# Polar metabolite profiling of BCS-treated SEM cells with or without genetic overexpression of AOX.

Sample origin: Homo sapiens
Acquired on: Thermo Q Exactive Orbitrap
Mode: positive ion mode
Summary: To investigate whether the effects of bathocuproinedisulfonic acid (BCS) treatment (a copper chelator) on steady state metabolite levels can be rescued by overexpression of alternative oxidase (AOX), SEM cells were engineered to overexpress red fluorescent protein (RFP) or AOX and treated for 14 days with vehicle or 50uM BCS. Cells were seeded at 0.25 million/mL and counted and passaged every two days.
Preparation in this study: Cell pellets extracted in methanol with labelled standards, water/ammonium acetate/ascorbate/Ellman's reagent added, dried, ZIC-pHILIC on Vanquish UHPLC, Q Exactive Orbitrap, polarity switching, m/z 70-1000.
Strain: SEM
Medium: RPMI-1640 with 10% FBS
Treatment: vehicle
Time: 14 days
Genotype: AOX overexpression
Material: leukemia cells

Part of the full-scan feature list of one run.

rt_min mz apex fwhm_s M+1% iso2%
10.13 183.138 3.6e4 33 - -
10.16 233.026 3.6e5 15 - -
10.16 174.039 2.8e5 15 - -
10.16 235.056 9.8e4 18 - -
10.16 257.076 9.8e4 35 - -
10.16 791.147 8.4e4 12 - -
10.16 295.112 8.2e4 50 - -
10.16 178.070 7.9e4 20 - -
10.16 239.065 7.0e4 18 - -
10.16 215.054 7.0e4 16 - -
10.16 380.166 5.7e4 130 - -
10.16 506.012 5.6e4 20 - -
10.16 480.072 4.7e4 14 - -
10.16 136.105 4.6e4 213 - -
10.16 491.031 4.5e4 9 - -
10.16 336.022 4.4e4 9 - -
10.16 377.164 3.8e4 17 - -
10.16 326.252 3.6e4 30 - -
10.18 136.061 4.9e5 67 7 -
10.18 191.066 4.6e5 20 - -
10.18 158.154 3.8e5 173 - -
10.18 168.065 1.9e5 11 - -
10.18 224.076 1.8e5 30 - -
10.18 296.062 1.7e5 12 - -
10.18 451.117 1.5e5 12 - -
10.18 323.106 1.2e5 18 - -
10.18 187.180 7.9e4 151 - -
10.18 315.057 7.8e4 6 - -
10.18 298.076 7.7e4 11 - -
10.18 167.033 6.2e4 182 - -
10.18 256.175 5.9e4 467 - -
10.18 446.092 5.7e4 14 - -
10.18 965.090 5.4e4 9 - -
10.18 142.122 4.7e4 465 - -
10.18 833.234 3.5e4 14 - -
10.21 405.007 3.0e5 12 - -
10.21 144.065 2.9e5 14 - -
10.21 652.048 2.1e5 14 29 -
10.21 422.034 2.1e5 12 - -
10.21 625.109 1.7e5 11 25 -
10.21 260.052 1.3e5 11 - -
10.21 348.068 1.1e5 15 - -
10.21 646.039 9.2e4 11 - -
10.21 426.988 9.1e4 11 - -
10.21 173.055 8.1e4 29 - -
10.21 141.018 7.0e4 26 - -
10.21 91.054 6.8e4 482 - -
10.21 276.070 5.3e4 27 - -
10.21 668.022 4.9e4 6 - -
10.21 212.164 4.9e4 461 - -
10.21 207.159 4.7e4 260 - -
10.21 89.071 4.6e4 247 - -
10.21 270.278 4.5e4 110 - -
10.21 325.075 4.3e4 17 - -
10.21 193.133 3.9e4 218 - -
10.21 255.074 3.9e4 24 - -
10.21 125.107 3.5e4 19 - -
10.21 128.107 3.4e4 27 - -
10.23 186.062 1.3e5 15 - -
10.23 360.111 1.2e5 21 - -
10.23 126.055 1.0e5 14 - -
10.23 319.075 8.3e4 15 - -
10.23 170.117 6.1e4 474 - -
10.23 304.065 5.2e4 26 - -
10.23 227.183 4.6e4 261 - -
10.23 235.169 4.1e4 464 - -
10.23 129.018 4.1e4 35 - -
10.23 449.335 3.6e4 9 - -
10.23 428.273 3.6e4 18 - -
10.26 340.026 5.5e5 29 - -
10.26 615.148 1.8e5 12 28 -
10.26 322.015 1.5e5 14 - -
10.26 255.064 1.1e5 9 - -
10.26 112.039 4.9e4 50 - -
10.26 112.050 4.1e4 12 - -
10.26 308.068 4.0e4 43 - -
10.26 141.066 3.5e4 11 - -
10.28 230.065 2.4e5 17 - -
10.28 324.057 1.4e5 9 - -
10.28 141.040 6.3e4 12 - -
10.28 208.044 5.3e4 12 - -
10.28 237.195 3.7e4 350 - -
10.28 125.038 3.5e4 20 - -
10.31 276.118 1.6e5 21 - -
10.31 322.075 8.6e4 21 - -
10.31 174.997 5.7e4 32 - -
10.31 307.076 5.4e4 8 - -
10.31 236.997 4.5e4 27 - -
10.31 365.103 3.9e4 27 - -
10.31 202.107 3.5e4 38 - -
10.33 757.079 2.7e5 12 30 -
10.33 365.066 1.9e5 21 - -
10.33 241.030 1.7e5 11 - -
10.33 255.008 1.2e5 26 - -
10.33 235.092 1.1e5 15 - -
10.33 248.041 5.3e4 9 - -
10.33 779.062 3.9e4 8 - -
10.33 109.101 3.7e4 29 - -
10.36 251.040 9.2e4 9 - -
10.36 414.075 6.3e4 11 - -
10.36 175.090 5.6e4 471 - -
10.36 178.107 3.5e4 443 - -
10.38 231.010 2.9e5 12 - -
10.38 337.086 1.5e5 29 - -
10.38 277.138 1.1e5 9 - -
10.38 248.123 8.9e4 20 - -
10.38 187.071 8.1e4 12 - -
10.38 271.026 7.3e4 12 - -
10.38 248.076 7.2e4 23 - -
10.38 347.165 5.8e4 11 - -
10.38 262.150 4.7e4 12 - -
10.38 363.051 4.0e4 20 - -
10.41 209.003 1.6e5 12 - -
10.41 204.134 5.1e4 20 - -
10.41 274.974 4.6e4 9 - -
10.41 190.992 3.7e4 8 - -
10.41 318.078 3.5e4 26 - -
10.43 252.992 7.9e4 12 - -
10.43 176.139 4.6e4 34 - -
10.43 268.102 4.1e4 23 - -
10.43 352.319 3.8e4 238 - -
10.46 232.140 1.7e5 15 - -
10.46 262.102 1.1e5 34 - -
10.46 349.052 7.1e4 11 - -
10.46 137.045 3.7e4 9 - -
10.49 146.165 1.2e5 24 - -
10.49 190.049 8.4e4 480 - -
10.49 164.143 3.4e4 131 - -
10.51 350.070 2.2e5 52 - -
10.51 221.076 2.0e5 15 - -
10.51 390.062 1.8e5 34 - -
10.51 221.003 6.5e4 9 - -
10.51 142.026 5.5e4 20 - -
10.54 129.138 4.6e4 24 - -
10.54 243.964 3.7e4 11 - -
10.56 89.107 8.0e4 32 - -
10.56 89.115 5.2e4 24 - -
10.59 310.221 3.9e4 58 - -
10.61 335.072 3.9e5 11 10 -
10.61 333.085 3.5e5 11 - -
10.61 258.109 3.4e5 8 - -
10.61 324.091 3.2e5 8 - -
10.61 278.086 3.2e5 8 - -
10.61 132.065 3.2e5 11 - -
10.61 368.080 2.5e5 8 - -
10.61 164.084 1.4e5 37 - -
10.61 131.053 1.4e5 9 - -
10.61 245.112 1.3e5 9 - -
10.61 277.101 1.2e5 12 - -
10.61 332.059 1.2e5 30 - -
10.61 154.074 1.2e5 11 - -
10.61 289.053 1.1e5 11 - -
10.61 508.071 8.4e4 9 - -
10.61 260.076 8.0e4 17 - -
10.61 296.096 6.4e4 27 - -
10.61 259.092 6.2e4 12 - -
10.61 216.086 6.0e4 9 - -
10.61 134.044 5.3e4 12 - -
10.61 213.087 4.1e4 11 - -
10.61 179.063 3.9e4 444 - -
10.61 384.293 3.7e4 38 - -
10.61 291.252 3.4e4 41 - -
10.64 184.080 1.2e5 12 - -
10.64 475.093 1.2e5 11 - -
10.64 319.159 1.0e5 9 - -
10.64 357.054 9.6e4 11 - -
10.64 244.066 9.3e4 17 - -
10.64 283.018 8.1e4 9 - -
10.64 150.127 7.5e4 143 - -
10.64 185.070 7.4e4 15 - -
10.64 347.056 6.9e4 27 - -
10.64 164.091 6.7e4 58 - -
10.64 243.026 5.5e4 12 - -
10.64 301.069 5.1e4 12 - -
10.64 160.060 4.5e4 58 - -
10.64 263.049 4.3e4 14 - -
10.64 342.101 4.0e4 26 - -
10.64 246.000 4.0e4 11 - -
10.64 351.073 3.5e4 32 - -
10.66 290.145 3.2e5 12 - -
10.66 118.079 3.1e5 35 - -
10.66 248.087 1.9e5 12 - -
10.66 214.032 1.7e5 14 - -
10.66 184.081 1.5e5 11 - -
10.66 387.068 1.4e5 9 - -
10.66 170.057 9.7e4 12 - -
10.66 868.129 8.5e4 11 - -
10.66 250.050 8.0e4 31 - -
10.66 233.026 7.5e4 12 - -
10.66 225.070 6.2e4 11 - -
10.66 308.089 5.3e4 14 - -
10.66 297.002 5.0e4 8 - -
10.66 354.037 4.5e4 6 - -
10.66 130.122 4.2e4 167 - -
10.66 71.085 3.4e4 18 - -
10.69 234.076 3.6e5 15 - -
10.69 281.029 2.6e5 11 - -
10.69 230.026 1.5e5 12 - -
10.69 391.099 1.2e5 9 - -
10.69 110.071 1.1e5 38 - -
